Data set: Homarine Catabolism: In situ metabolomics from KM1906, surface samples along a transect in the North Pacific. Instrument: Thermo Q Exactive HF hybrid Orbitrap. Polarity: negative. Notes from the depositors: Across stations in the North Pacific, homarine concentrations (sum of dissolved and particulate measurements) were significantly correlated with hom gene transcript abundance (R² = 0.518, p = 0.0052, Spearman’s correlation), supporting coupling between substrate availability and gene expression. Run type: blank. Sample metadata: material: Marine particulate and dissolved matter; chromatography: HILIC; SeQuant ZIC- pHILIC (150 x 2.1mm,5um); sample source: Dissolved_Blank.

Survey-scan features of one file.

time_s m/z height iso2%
456 211.278 1.9e5 -
456 95.975 1.8e5 -
456 212.875 1.7e5 -
456 72.992 8.9e4 -
456 61.037 6.5e4 -
456 165.030 5.9e4 -
456 286.912 5.1e4 -
457 63.961 7.1e4 -
458 82.029 2.3e5 -
458 137.986 9.7e4 -
458 114.935 6.2e4 -
459 215.083 7.6e4 -
460 186.078 1.3e5 -
460 208.934 1.1e5 -
460 137.035 8.9e4 -
460 144.066 8.1e4 -
461 118.040 1.5e5 -
461 146.097 5.4e4 -
461 113.060 4.3e4 -
462 108.056 6.9e4 -
462 294.889 5.5e4 -
463 188.093 9.5e4 -
464 63.961 7.3e4 -
465 293.891 9.3e4 -
465 117.928 6.5e4 -
467 283.629 7.1e4 -
467 123.960 4.1e4 -
468 136.051 2.5e5 -
468 163.062 2.1e5 -
468 148.051 2.0e5 -
468 131.035 1.9e5 -
468 122.035 1.8e5 -
468 150.066 1.8e5 -
468 65.997 1.7e5 -
468 130.040 1.7e5 -
468 157.051 1.6e5 -
468 107.024 1.4e5 -
468 159.066 1.4e5 -
468 110.035 1.3e5 -
468 157.011 8.5e4 -
